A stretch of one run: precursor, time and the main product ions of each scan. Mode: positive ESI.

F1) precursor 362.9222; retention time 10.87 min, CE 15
n	m/z (Th)	Height
1	104.086	511
2	144.930	605
3	159.960	630
4	185.042	454
5	232.141	848
6	291.090	878
7	296.209	424
8	322.042	908
9	325.208	454
10	347.395	999

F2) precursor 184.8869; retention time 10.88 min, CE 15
n	m/z (Th)	Height
1	104.953	852
2	126.092	999
3	130.065	735
4	131.061	617
5	147.090	823
6	147.097	494
7	158.094	676
8	159.077	588
9	171.105	757
10	182.096	676

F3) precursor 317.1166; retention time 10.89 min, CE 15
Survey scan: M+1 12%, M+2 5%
n	m/z (Th)	Height
1	184.890	999
2	184.911	444
3	186.843	577
4	198.103	599
5	201.101	533
6	202.855	333
7	260.145	400
8	317.113	859
9	317.119	541

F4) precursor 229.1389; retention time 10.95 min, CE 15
n	m/z (Th)	Height
1	115.051	375
2	117.057	188
3	130.065	151
4	132.080	151
5	141.066	230
6	172.084	187
7	172.110	157
8	174.102	224
9	174.128	375
10	229.139	999

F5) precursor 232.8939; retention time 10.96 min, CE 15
n	m/z (Th)	Height
1	120.066	580
2	124.074	444
3	129.072	500
4	133.074	635
5	133.089	500
6	153.068	432
7	161.108	513
8	164.099	486
9	170.000	417
10	187.825	999

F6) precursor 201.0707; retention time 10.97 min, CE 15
n	m/z (Th)	Height
1	122.070	999
2	136.086	428
3	141.056	327
4	145.076	528
5	151.145	385
6	153.049	314
7	162.101	383
8	174.126	300
9	182.114	314
10	184.109	457

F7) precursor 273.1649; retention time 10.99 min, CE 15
n	m/z (Th)	Height
1	117.056	397
2	118.087	297
3	157.002	351
4	159.848	374
5	178.157	450
6	210.996	290
7	245.854	359
8	252.175	572
9	253.294	320
10	273.166	999

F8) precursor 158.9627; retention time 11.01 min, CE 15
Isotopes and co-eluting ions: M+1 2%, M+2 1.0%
n	m/z (Th)	Height
1	103.053	999
2	131.082	547
3	138.125	595
4	144.055	380
5	144.079	428
6	154.064	619

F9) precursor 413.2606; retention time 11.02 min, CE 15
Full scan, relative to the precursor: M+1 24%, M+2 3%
n	m/z (Th)	Height
1	134.094	415
2	175.995	622
3	203.085	622
4	242.212	547
5	276.982	452
6	294.884	942
7	300.881	396
8	313.195	490
9	411.371	547
10	413.260	999

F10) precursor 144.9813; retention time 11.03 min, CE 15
n	m/z (Th)	Height
1	103.956	999

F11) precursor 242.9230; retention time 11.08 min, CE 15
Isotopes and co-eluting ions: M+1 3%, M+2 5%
n	m/z (Th)	Height
1	106.912	813
2	120.068	604
3	125.065	581
4	142.052	534
5	145.072	929
6	163.099	790
7	185.103	999
8	220.835	674
9	225.070	720
10	226.120	534

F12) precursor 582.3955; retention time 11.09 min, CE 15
n	m/z (Th)	Height
1	106.950	74
2	184.891	86
3	227.023	42
4	242.922	43
5	255.225	54
6	308.335	35
7	378.896	35
8	446.275	60
9	535.760	29
10	582.397	999

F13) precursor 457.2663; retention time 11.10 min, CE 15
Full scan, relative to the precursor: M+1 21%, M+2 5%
n	m/z (Th)	Height
1	126.125	481
2	130.952	234
3	184.886	212
4	213.012	311
5	239.014	424
6	253.036	212
7	262.093	325
8	311.293	999
9	348.779	340
10	431.194	311

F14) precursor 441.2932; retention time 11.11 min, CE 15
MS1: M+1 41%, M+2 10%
n	m/z (Th)	Height
1	148.085	253
2	148.979	193
3	290.171	253
4	315.146	96
5	315.154	387
6	331.180	422
7	395.197	181
8	441.295	999

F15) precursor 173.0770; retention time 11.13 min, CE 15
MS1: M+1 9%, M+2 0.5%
n	m/z (Th)	Height
1	103.028	215
2	126.838	201
3	132.080	257
4	133.042	416
5	144.080	999
6	147.077	222
7	148.082	361
8	158.094	326
9	162.105	201
10	166.999	215

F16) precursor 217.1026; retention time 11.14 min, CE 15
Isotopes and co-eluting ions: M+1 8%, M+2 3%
n	m/z (Th)	Height
1	116.048	433
2	122.060	999
3	125.082	799
4	144.080	566
5	171.089	483
6	173.053	649
7	174.151	483
8	176.114	733
9	197.009	616
10	217.103	733

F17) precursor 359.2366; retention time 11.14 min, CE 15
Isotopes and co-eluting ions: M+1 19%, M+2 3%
n	m/z (Th)	Height
1	104.049	61
2	119.086	55
3	145.076	41
4	173.020	57
5	204.018	44
6	215.162	52
7	298.249	40
8	317.060	57
9	329.732	40
10	359.237	999

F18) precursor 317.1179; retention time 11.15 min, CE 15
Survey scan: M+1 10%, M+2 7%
n	m/z (Th)	Height
1	160.109	109
2	179.115	99
3	182.098	80
4	223.084	89
5	223.105	142
6	261.134	151
7	278.132	71
8	283.060	109
9	305.147	156
10	317.116	999

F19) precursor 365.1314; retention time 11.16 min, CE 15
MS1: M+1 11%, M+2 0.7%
n	m/z (Th)	Height
1	215.027	701
2	229.046	454
3	232.801	431
4	292.102	454
5	296.199	976
6	298.104	999
7	320.157	545
8	325.137	545
9	325.269	954
10	365.134	818

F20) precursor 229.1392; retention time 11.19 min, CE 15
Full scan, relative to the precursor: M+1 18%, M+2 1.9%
n	m/z (Th)	Height
1	104.046	877
2	107.059	682
3	126.989	804
4	142.085	755
5	174.077	975
6	183.092	707
7	188.099	804
8	190.099	779
9	213.076	682
10	229.137	999

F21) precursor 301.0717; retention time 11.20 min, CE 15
n	m/z (Th)	Height
1	157.912	649
2	160.082	999
3	167.133	849
4	172.072	774
5	212.231	624
6	215.125	874
7	243.081	899
8	255.151	624
9	259.150	899
10	261.147	674

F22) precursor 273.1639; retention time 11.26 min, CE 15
n	m/z (Th)	Height
1	109.112	289
2	127.867	327
3	128.062	358
4	146.073	478
5	189.141	540
6	214.013	377
7	216.260	239
8	239.021	233
9	254.949	226
10	273.166	999

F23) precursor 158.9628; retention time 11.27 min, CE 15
n	m/z (Th)	Height
1	117.072	676
2	130.038	558
3	130.064	588
4	131.070	999
5	140.141	497

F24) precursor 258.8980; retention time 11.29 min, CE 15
n	m/z (Th)	Height
1	104.057	490
2	109.077	999
3	119.059	490
4	136.086	764
5	168.079	411
6	187.096	450
7	187.165	509
8	200.101	744
9	201.137	940
10	218.098	627

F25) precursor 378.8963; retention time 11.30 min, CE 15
n	m/z (Th)	Height
1	110.059	320
2	134.020	420
3	154.040	739
4	158.019	360
5	165.069	400
6	240.986	300
7	273.056	300
8	274.970	420
9	319.212	500
10	363.183	999

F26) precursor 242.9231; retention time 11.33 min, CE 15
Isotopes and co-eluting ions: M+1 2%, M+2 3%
n	m/z (Th)	Height
1	112.092	646
2	123.025	579
3	133.076	543
4	146.057	559
5	168.166	438
6	171.182	718
7	174.105	473
8	186.096	579
9	203.091	911
10	226.095	999

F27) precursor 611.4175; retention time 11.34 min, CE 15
n	m/z (Th)	Height
1	234.915	67
2	281.049	69
3	282.051	94
4	331.115	62
5	355.069	173
6	357.063	65
7	401.992	69
8	491.054	76
9	530.027	94
10	611.413	999

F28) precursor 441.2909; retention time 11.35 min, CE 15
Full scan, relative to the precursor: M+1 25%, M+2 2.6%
n	m/z (Th)	Height
1	147.078	500
2	163.037	379
3	179.028	583
4	273.002	416
5	273.170	466
6	286.068	483
7	316.217	616
8	373.117	400
9	403.321	549
10	441.294	999

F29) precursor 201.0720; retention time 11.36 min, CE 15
n	m/z (Th)	Height
1	141.057	956
2	145.072	999
3	148.085	826
4	148.101	912
5	156.056	652
6	161.119	652

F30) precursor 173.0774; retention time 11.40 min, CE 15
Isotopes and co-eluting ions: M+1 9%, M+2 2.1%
n	m/z (Th)	Height
1	117.058	856
2	133.062	999
3	134.180	632
4	139.114	632
5	147.079	732
6	147.096	550
7	148.098	834
8	149.113	979
9	157.090	571
10	159.146	591

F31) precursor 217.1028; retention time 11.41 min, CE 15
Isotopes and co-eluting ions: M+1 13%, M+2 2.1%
n	m/z (Th)	Height
1	136.086	999
2	137.093	363
3	144.080	802
4	158.077	379
5	160.085	681
6	161.090	575
7	190.143	348
8	198.198	454
9	205.224	469
10	217.103	983

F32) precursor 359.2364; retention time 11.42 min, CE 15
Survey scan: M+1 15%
n	m/z (Th)	Height
1	119.086	86
2	149.044	59
3	268.300	72
4	282.878	42
5	293.011	70
6	300.174	53
7	319.942	64
8	324.357	70
9	359.232	899
10	359.240	999

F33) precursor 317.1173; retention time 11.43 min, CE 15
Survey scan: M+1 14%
n	m/z (Th)	Height
1	120.982	428
2	132.965	897
3	139.149	428
4	161.108	306
5	180.960	367
6	184.887	714
7	190.089	550
8	204.175	428
9	213.116	326
10	317.113	999

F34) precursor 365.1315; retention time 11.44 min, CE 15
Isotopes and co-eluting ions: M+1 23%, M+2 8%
n	m/z (Th)	Height
1	165.080	389
2	183.000	694
3	184.109	999
4	232.096	444

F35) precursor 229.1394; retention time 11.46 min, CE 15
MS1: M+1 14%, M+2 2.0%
n	m/z (Th)	Height
1	105.947	948
2	121.062	593
3	142.083	999
4	142.897	863
5	145.120	677
6	184.091	982
7	189.112	745
8	191.111	677
9	201.847	694
10	213.063	745

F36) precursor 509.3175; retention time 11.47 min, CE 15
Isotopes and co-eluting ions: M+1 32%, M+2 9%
n	m/z (Th)	Height
1	194.087	659
2	239.187	699
3	270.926	659
4	298.300	859
5	337.135	699
6	388.179	659
7	422.300	999
8	478.491	779
9	487.938	819
10	509.310	859

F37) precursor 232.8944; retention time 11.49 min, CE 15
n	m/z (Th)	Height
1	106.064	969
2	109.075	908
3	119.069	878
4	121.085	878
5	132.082	605
6	150.085	999
7	163.123	666
8	176.117	908
9	196.035	636
10	201.042	636

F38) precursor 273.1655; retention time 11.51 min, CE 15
n	m/z (Th)	Height
1	132.079	171
2	135.089	132
3	155.870	290
4	173.145	145
5	174.098	127
6	204.080	180
7	223.111	277
8	262.298	149
9	265.720	180
10	273.162	999

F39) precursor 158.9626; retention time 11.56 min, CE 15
n	m/z (Th)	Height
1	116.060	999
2	144.057	513
3	157.082	457

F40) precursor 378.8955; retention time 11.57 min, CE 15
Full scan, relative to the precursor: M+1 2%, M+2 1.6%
n	m/z (Th)	Height
1	175.094	500
2	195.002	523
3	233.088	999
4	245.107	571
5	251.040	571
6	282.130	975
7	322.157	737
8	338.221	690
9	338.251	500
10	351.101	571

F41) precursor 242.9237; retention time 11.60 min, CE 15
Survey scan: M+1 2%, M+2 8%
n	m/z (Th)	Height
1	103.981	395
2	162.920	358
3	167.058	259
4	169.101	456
5	174.126	358
6	202.133	999
7	206.859	382
8	209.038	296
9	217.766	271
10	230.134	321

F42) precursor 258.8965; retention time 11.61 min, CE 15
n	m/z (Th)	Height
1	117.053	812
2	129.048	656
3	143.075	999
4	148.013	679
5	175.131	687
6	176.107	656
7	192.062	687
8	222.934	687
9	231.143	999
10	242.117	687

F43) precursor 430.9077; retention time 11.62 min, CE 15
n	m/z (Th)	Height
1	102.880	270
2	151.070	219
3	158.961	255
4	161.018	197
5	171.102	211
6	262.974	241
7	311.293	999
8	317.167	248
9	319.272	233
10	393.294	438

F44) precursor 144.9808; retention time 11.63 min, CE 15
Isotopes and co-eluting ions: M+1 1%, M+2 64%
n	m/z (Th)	Height
1	103.954	999
2	117.057	910
3	121.075	285
4	128.046	250
5	132.055	500
6	132.080	696

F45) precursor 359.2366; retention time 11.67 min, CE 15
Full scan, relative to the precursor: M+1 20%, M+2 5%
n	m/z (Th)	Height
1	120.086	173
2	122.096	173
3	246.983	142
4	247.106	129
5	273.165	138
6	280.275	138
7	310.153	124
8	319.151	133
9	323.153	164
10	359.237	999

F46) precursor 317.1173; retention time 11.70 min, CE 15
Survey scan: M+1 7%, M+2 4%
n	m/z (Th)	Height
1	109.073	155
2	121.089	190
3	145.081	134
4	170.060	218
5	184.893	112
6	203.143	183
7	217.128	394
8	226.215	148
9	236.107	148
10	317.117	999

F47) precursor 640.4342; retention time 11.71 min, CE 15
n	m/z (Th)	Height
1	104.993	58
2	106.948	105
3	232.898	86
4	285.268	52
5	373.829	54
6	439.201	65
7	509.251	80
8	621.042	94
9	628.904	56
10	640.434	999

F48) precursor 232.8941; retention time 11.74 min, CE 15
n	m/z (Th)	Height
1	135.108	480
2	141.147	516
3	147.851	535
4	159.105	999
5	162.126	538
6	169.218	634
7	173.106	519
8	184.108	615
9	195.983	461
10	204.134	652

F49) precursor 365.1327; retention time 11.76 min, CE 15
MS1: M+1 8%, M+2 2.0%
n	m/z (Th)	Height
1	142.934	560
2	150.101	950
3	173.017	804
4	193.181	487
5	288.020	975
6	304.320	463
7	308.709	512
8	341.701	536
9	341.737	560
10	365.133	999

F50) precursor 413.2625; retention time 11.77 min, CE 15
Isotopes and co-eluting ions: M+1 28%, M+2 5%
n	m/z (Th)	Height
1	114.091	402
2	205.988	431
3	261.156	522
4	292.974	522
5	297.109	704
6	312.317	726
7	313.906	885
8	326.960	977
9	378.170	999
10	413.263	454

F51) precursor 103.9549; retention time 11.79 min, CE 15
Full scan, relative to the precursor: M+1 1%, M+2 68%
n	m/z (Th)	Height
1	100.040	999
2	100.517	726

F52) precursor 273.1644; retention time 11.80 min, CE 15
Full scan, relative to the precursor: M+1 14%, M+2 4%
n	m/z (Th)	Height
1	130.061	157
2	136.080	123
3	159.124	152
4	174.088	167
5	174.103	182
6	185.091	108
7	194.131	266
8	217.907	133
9	256.158	108
10	273.166	999

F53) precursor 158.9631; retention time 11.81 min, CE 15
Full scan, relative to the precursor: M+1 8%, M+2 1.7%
n	m/z (Th)	Height
1	115.050	470
2	115.054	411
3	122.072	372
4	123.066	451
5	128.904	372
6	134.074	294
7	144.080	372
8	147.103	372
9	157.089	999

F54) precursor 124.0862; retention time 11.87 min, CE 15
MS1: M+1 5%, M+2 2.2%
n	m/z (Th)	Height
1	104.006	735
2	108.066	339
3	109.113	283
4	113.946	528
5	114.115	716
6	119.848	300
7	124.085	999

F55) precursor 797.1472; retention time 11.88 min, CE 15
n	m/z (Th)	Height
1	217.954	144
2	322.671	137
3	325.003	119
4	355.063	129
5	388.377	119
6	404.275	137
7	443.759	151
8	534.556	111
9	607.646	172
10	707.101	999

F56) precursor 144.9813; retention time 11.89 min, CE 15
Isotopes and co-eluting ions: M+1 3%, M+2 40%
n	m/z (Th)	Height
1	105.952	932
2	142.067	999

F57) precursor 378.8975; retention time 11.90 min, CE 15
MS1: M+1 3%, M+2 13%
n	m/z (Th)	Height
1	173.853	538
2	174.940	999
3	186.239	730
4	247.086	917
5	276.115	538
6	341.007	615
7	364.250	846
8	371.959	692

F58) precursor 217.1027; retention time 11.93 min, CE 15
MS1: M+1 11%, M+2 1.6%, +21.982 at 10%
n	m/z (Th)	Height
1	111.042	305
2	130.066	315
3	133.074	452
4	145.090	315
5	170.066	221
6	174.110	242
7	190.065	231
8	200.129	210
9	217.099	999
10	217.105	293

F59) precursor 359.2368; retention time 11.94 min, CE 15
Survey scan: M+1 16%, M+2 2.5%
n	m/z (Th)	Height
1	136.037	86
2	149.024	114
3	186.088	139
4	224.035	94
5	227.028	90
6	242.264	104
7	254.185	145
8	302.883	104
9	320.155	97
10	359.236	999

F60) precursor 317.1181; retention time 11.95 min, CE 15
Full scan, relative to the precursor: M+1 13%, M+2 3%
n	m/z (Th)	Height
1	108.052	153
2	112.896	133
3	186.912	112
4	191.950	133
5	205.157	147
6	232.163	126
7	235.211	349
8	245.138	132
9	301.140	105
10	317.116	999

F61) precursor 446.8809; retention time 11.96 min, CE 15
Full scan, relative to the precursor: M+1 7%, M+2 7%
n	m/z (Th)	Height
1	136.110	999
2	176.936	585
3	193.011	512
4	198.100	609
5	211.945	634
6	247.956	609
7	318.800	804
8	348.182	487
9	366.902	585
10	421.199	585

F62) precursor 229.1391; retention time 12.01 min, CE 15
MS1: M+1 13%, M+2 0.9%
n	m/z (Th)	Height
1	130.966	242
2	134.098	274
3	145.081	298
4	146.073	274
5	150.086	370
6	160.089	306
7	164.069	249
8	174.128	427
9	189.114	274
10	229.139	999

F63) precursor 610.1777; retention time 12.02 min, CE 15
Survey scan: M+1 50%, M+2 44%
n	m/z (Th)	Height
1	147.064	135
2	221.081	290
3	223.083	109
4	266.997	488
5	267.998	125
6	281.050	482
7	355.067	999
8	356.067	415
9	357.066	150
10	400.981	240

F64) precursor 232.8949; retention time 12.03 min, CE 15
n	m/z (Th)	Height
1	108.081	458
2	111.099	554
3	135.083	403
4	144.079	999
5	147.089	461
6	150.070	423
7	193.111	864
8	198.073	653
9	204.147	403
10	218.076	403

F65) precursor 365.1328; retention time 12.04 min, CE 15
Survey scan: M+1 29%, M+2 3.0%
n	m/z (Th)	Height
1	120.055	410
2	195.065	423
3	265.078	179
4	297.909	295
5	324.327	205
6	324.985	179
7	326.969	448
8	351.177	243
9	354.263	218
10	365.134	999

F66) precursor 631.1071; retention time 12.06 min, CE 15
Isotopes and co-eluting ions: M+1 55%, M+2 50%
n	m/z (Th)	Height
1	102.861	195
2	291.145	206
3	360.089	202
4	372.400	183
5	396.052	198
6	461.182	202
7	467.826	217
8	487.035	228
9	602.506	187
10	631.103	999

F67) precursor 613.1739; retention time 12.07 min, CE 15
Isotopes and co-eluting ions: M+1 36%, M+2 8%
n	m/z (Th)	Height
1	221.084	971
2	267.000	417
3	267.999	960
4	268.992	827
5	282.051	536
6	328.962	477
7	357.062	999
8	358.069	422
9	359.068	406
10	402.981	809

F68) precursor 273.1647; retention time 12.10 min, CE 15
n	m/z (Th)	Height
1	106.064	222
2	107.871	513
3	126.970	222
4	150.093	444
5	151.062	319
6	175.109	638
7	201.112	347
8	233.015	416
9	261.882	402
10	273.164	999

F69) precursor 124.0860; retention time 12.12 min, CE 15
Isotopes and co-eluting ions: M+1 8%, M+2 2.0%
n	m/z (Th)	Height
1	100.017	238
2	102.915	229
3	107.058	308
4	107.866	368
5	107.884	167
6	109.077	368
7	117.964	239
8	118.042	288
9	121.102	159
10	124.086	999

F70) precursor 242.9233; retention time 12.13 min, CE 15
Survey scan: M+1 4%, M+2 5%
n	m/z (Th)	Height
1	104.132	468
2	127.052	569
3	130.066	999
4	141.069	803
5	159.104	489
6	175.084	483
7	176.095	978
8	189.077	553
9	217.158	701
10	240.778	638

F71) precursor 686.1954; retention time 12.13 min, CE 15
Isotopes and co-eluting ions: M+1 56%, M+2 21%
n	m/z (Th)	Height
1	147.066	559
2	222.082	495
3	324.985	441
4	326.976	558
5	341.011	418
6	342.013	999
7	343.012	869
8	356.069	558
9	429.082	498
10	431.085	642

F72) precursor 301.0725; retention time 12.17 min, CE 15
n	m/z (Th)	Height
1	175.119	777
2	177.012	805
3	190.052	583
4	199.122	971
5	203.152	638
6	211.122	999
7	212.117	749
8	236.050	666
9	243.184	832
10	267.003	610

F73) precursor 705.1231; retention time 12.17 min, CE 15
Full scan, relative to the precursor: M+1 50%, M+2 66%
n	m/z (Th)	Height
1	239.241	130
2	242.924	159
3	370.862	164
4	519.317	140
5	528.374	212
6	559.470	168
7	607.364	241
8	687.104	154
9	705.113	588
10	705.128	999

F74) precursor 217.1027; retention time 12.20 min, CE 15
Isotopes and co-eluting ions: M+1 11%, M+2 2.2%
n	m/z (Th)	Height
1	108.860	224
2	140.183	284
3	145.087	291
4	145.098	417
5	148.085	232
6	165.113	232
7	176.107	265
8	191.015	463
9	206.072	218
10	217.103	999

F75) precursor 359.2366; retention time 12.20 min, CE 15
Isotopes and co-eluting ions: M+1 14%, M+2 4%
n	m/z (Th)	Height
1	189.204	55
2	193.107	40
3	231.179	51
4	234.080	49
5	235.926	44
6	284.913	65
7	310.789	53
8	328.903	59
9	356.978	44
10	359.236	999

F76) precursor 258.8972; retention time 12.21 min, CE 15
n	m/z (Th)	Height
1	129.066	764
2	148.089	783
3	165.097	548
4	165.140	529
5	175.124	744
6	190.161	617
7	200.113	568
8	201.114	881
9	220.178	999
10	242.088	548

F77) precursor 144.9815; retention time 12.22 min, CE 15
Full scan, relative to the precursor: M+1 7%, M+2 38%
n	m/z (Th)	Height
1	103.955	731
2	105.952	676
3	109.063	999
4	132.056	250
5	132.077	482
6	143.048	268
7	143.077	446

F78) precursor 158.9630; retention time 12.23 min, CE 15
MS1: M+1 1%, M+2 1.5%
n	m/z (Th)	Height
1	117.055	906
2	132.081	581
3	141.058	581
4	146.068	999
5	147.065	488
6	157.087	604

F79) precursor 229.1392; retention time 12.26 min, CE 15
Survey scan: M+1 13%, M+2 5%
n	m/z (Th)	Height
1	123.037	481
2	141.014	500
3	148.086	851
4	149.083	611
5	159.179	555
6	160.115	721
7	184.082	888
8	190.107	999
9	213.099	721
10	229.141	925

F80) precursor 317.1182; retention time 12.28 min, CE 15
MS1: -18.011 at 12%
n	m/z (Th)	Height
1	135.001	146
2	198.086	115
3	218.189	276
4	240.029	115
5	248.084	123
6	263.155	161
7	264.151	169
8	266.266	215
9	279.091	146
10	317.119	999

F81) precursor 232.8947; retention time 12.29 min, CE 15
n	m/z (Th)	Height
1	106.065	864
2	117.158	711
3	118.060	807
4	126.971	652
5	150.084	672
6	151.086	577
7	161.106	711
8	174.126	634
9	176.139	999
10	189.152	577

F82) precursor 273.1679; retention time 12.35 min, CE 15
n	m/z (Th)	Height
1	107.073	178
2	131.040	250
3	131.082	406
4	132.069	398
5	135.086	174
6	135.091	185
7	154.102	258
8	198.124	281
9	212.140	250
10	273.167	999

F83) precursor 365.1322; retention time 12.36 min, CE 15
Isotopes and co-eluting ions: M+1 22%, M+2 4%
n	m/z (Th)	Height
1	219.131	383
2	232.071	360
3	233.874	337
4	236.119	302
5	249.220	267
6	280.157	186
7	293.147	372
8	307.149	372
9	327.096	302
10	365.134	999

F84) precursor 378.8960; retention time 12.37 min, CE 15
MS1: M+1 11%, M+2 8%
n	m/z (Th)	Height
1	112.896	405
2	151.122	513
3	175.033	999
4	194.999	864
5	265.107	459
6	266.156	486
7	291.151	513
8	341.016	486
9	341.158	378

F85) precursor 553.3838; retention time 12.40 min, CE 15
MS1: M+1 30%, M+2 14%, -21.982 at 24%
n	m/z (Th)	Height
1	198.019	97
2	284.798	109
3	310.059	130
4	313.176	714
5	313.754	95
6	314.182	278
7	457.206	82
8	511.023	114
9	521.591	158
10	553.381	999

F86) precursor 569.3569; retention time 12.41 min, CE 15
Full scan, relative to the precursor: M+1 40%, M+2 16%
n	m/z (Th)	Height
1	148.937	116
2	267.167	73
3	299.956	80
4	336.229	80
5	403.060	109
6	455.442	116
7	531.224	102
8	536.251	85
9	561.774	80
10	569.353	999

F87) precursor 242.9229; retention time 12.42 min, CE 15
n	m/z (Th)	Height
1	114.089	652
2	114.956	510
3	145.100	591
4	146.095	795
5	149.109	530
6	161.085	795
7	177.136	999
8	184.084	754
9	188.118	469
10	203.064	468

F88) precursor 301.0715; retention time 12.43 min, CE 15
n	m/z (Th)	Height
1	167.997	542
2	174.112	999
3	188.061	713
4	204.159	685
5	237.116	857
6	240.230	514
7	244.144	656
8	270.006	713
9	275.947	542
10	283.207	799

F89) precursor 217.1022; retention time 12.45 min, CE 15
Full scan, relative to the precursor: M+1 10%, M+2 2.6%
n	m/z (Th)	Height
1	116.891	723
2	128.002	659
3	146.104	893
4	154.146	914
5	168.837	723
6	171.025	659
7	183.092	744
8	186.206	659
9	187.848	999
10	202.106	893

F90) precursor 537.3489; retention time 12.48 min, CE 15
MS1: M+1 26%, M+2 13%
n	m/z (Th)	Height
1	184.885	621
2	194.002	520
3	282.044	458
4	283.053	541
5	336.212	416
6	351.179	999
7	357.139	603
8	403.115	603
9	457.346	708
10	485.852	603

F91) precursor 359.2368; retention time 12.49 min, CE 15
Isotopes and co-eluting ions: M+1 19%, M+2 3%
n	m/z (Th)	Height
1	119.086	51
2	183.989	40
3	246.111	139
4	255.154	43
5	259.178	40
6	262.213	79
7	271.070	40
8	334.225	34
9	359.236	999

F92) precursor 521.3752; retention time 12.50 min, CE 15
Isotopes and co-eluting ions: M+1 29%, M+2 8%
n	m/z (Th)	Height
1	112.895	265
2	114.895	999
3	184.885	377
4	232.810	204
5	253.064	275
6	271.032	336
7	298.344	336
8	384.159	255
9	386.182	347
10	521.370	296

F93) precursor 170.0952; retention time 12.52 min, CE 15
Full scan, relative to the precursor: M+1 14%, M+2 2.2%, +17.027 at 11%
n	m/z (Th)	Height
1	112.863	208
2	132.078	266
3	133.077	194
4	153.049	208
5	153.887	201
6	155.857	489
7	157.156	208
8	161.981	266
9	163.056	381
10	170.094	999

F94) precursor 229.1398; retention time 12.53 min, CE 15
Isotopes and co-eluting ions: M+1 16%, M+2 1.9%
n	m/z (Th)	Height
1	105.068	315
2	107.059	292
3	116.049	358
4	143.069	284
5	150.057	294
6	161.093	337
7	173.086	358
8	174.126	999
9	176.878	473
10	218.001	337

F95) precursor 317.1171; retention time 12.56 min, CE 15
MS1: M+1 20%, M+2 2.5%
n	m/z (Th)	Height
1	142.966	268
2	148.977	428
3	163.095	410
4	173.068	268
5	269.141	820
6	293.269	410
7	304.088	303
8	305.212	500
9	306.150	428
10	317.113	999

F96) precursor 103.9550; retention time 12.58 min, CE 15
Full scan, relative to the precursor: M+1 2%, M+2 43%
n	m/z (Th)	Height
1	100.096	999
2	101.762	571
3	102.113	856
4	102.328	418

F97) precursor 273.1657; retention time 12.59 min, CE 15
n	m/z (Th)	Height
1	100.076	421
2	120.078	587
3	125.956	527
4	144.057	421
5	145.074	361
6	174.980	361
7	181.077	451
8	215.129	406
9	238.980	391
10	273.164	999

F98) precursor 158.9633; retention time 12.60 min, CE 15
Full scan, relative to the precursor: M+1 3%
n	m/z (Th)	Height
1	104.043	384
2	104.048	589
3	118.063	896
4	121.064	511
5	122.069	404
6	132.067	636
7	143.071	487
8	144.080	487
9	146.070	999
10	147.076	789

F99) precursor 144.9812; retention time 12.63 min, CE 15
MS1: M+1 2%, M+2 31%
n	m/z (Th)	Height
1	103.955	999
2	103.959	432
3	104.056	421
4	105.953	516
5	106.064	299
6	107.055	529
7	117.057	271
8	129.069	489
9	131.059	190
10	132.067	258

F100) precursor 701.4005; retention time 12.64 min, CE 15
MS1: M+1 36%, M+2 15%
n	m/z (Th)	Height
1	112.896	86
2	189.015	81
3	352.893	63
4	359.108	61
5	383.132	73
6	536.014	59
7	608.180	65
8	618.850	90
9	619.418	61
10	701.397	999

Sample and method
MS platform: Waters SYNAPT G2-S
